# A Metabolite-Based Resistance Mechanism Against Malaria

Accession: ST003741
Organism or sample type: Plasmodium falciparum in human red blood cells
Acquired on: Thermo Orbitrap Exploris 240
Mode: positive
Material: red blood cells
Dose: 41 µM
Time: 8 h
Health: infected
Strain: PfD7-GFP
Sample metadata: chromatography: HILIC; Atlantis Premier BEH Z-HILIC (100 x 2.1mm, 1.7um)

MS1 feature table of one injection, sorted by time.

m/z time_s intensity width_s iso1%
140.9030 506 2.0e5 5 -
96.9215 506 7.7e4 6 -
256.8203 507 5.5e5 4 -
254.8233 507 4.5e5 4 -
372.7373 507 4.3e5 3 -
200.8588 507 3.9e5 5 -
374.7343 507 3.9e5 4 -
428.6988 507 3.7e5 4 -
318.7729 507 3.1e5 4 -
258.8173 507 2.6e5 4 -
743.7603 507 7.2e4 5 -
458.7852 507 5.2e5 4 -
326.8046 507 4.6e5 4 -
382.7661 507 3.8e5 4 -
394.7919 507 3.6e5 4 -
264.8520 507 3.4e5 4 -
462.7793 507 3.3e5 4 -
380.7691 507 2.9e5 4 -
266.8491 507 2.8e5 5 -
217.1042 507 2.3e5 5 -
121.9742 507 1.5e5 7 -
80.9460 507 1.4e5 3 -
268.8462 507 1.1e5 4 -
123.9712 507 6.4e4 7 -
144.9819 507 6.0e4 7 -
528.7694 508 5.1e5 4 -
526.7723 508 5.0e5 4 -
596.7568 508 4.2e5 4 -
404.8207 508 3.9e5 5 -
664.7437 508 3.7e5 3 -
662.7470 508 3.5e5 3 -
472.8078 508 3.3e5 5 -
594.7597 508 3.3e5 4 -
586.7280 508 3.3e5 4 -
346.8622 508 3.3e5 5 -
732.7311 508 3.1e5 3 -
540.7950 508 3.0e5 5 -
336.8334 508 3.0e5 4 -
530.7662 508 2.7e5 4 -
150.9321 508 2.6e5 6 -
210.8876 508 2.4e5 6 -
584.7310 508 2.2e5 4 -
730.7344 508 2.1e5 3 -
800.7185 508 1.9e5 3 -
666.7407 508 1.5e5 4 -
598.7536 508 1.4e5 5 -
278.8750 508 1.3e5 6 -
866.7088 508 9.6e4 6 -
80.9455 508 6.5e4 4 -
672.7756 509 5.0e5 4 -
674.7728 509 4.7e5 5 -
742.7597 509 3.7e5 4 -
105.0421 509 3.5e5 11 -
740.7628 509 3.5e5 5 -
414.8496 509 3.3e5 6 -
104.0703 509 2.5e5 6 -
808.7501 509 2.3e5 5 -
810.7471 509 2.1e5 5 -
550.8237 509 2.1e5 6 -
608.7824 509 1.9e5 6 -
676.7695 509 1.7e5 4 -
618.8115 509 1.1e5 6 -
744.7576 509 1.1e5 6 -
812.7445 509 1.1e5 5 -
876.7374 509 9.4e4 6 -
82.0261 509 9.0e4 8 -
430.9300 509 7.9e4 8 -
848.7562 509 7.7e4 6 -
492.8728 509 6.7e4 6 -
166.0858 509 6.5e4 9 -
132.1017 510 4.8e5 16 -
818.7789 510 4.0e5 6 22
135.0026 510 1.7e5 8 -
61.8736 510 1.2e5 6 -
65.0127 510 1.0e5 10 -
824.7919 510 1.0e5 5 -
790.7985 510 9.6e4 7 -
69.4277 510 8.5e4 6 -
754.7865 510 8.2e4 6 -
721.8122 510 7.2e4 5 -
560.8601 510 5.5e4 6 -
91.9798 511 4.0e5 7 -
132.0030 511 2.2e5 8 -
886.7663 511 2.0e5 6 30
62.9879 511 1.6e5 7 -
765.8350 511 1.4e5 7 -
270.9774 511 1.3e5 7 -
158.9681 511 1.3e5 6 -
823.7931 511 1.1e5 6 -
834.8213 511 9.4e4 5 -
126.0547 511 9.0e4 30 -
70.5421 511 8.3e4 7 -
726.8274 511 8.2e4 7 -
267.9777 511 8.1e4 6 -
158.9587 511 7.2e4 7 -
160.9680 512 1.4e5 9 -
794.8140 512 1.3e5 7 49
158.9594 512 1.2e5 7 -
891.7803 512 6.9e4 7 -
727.8254 512 6.8e4 6 -
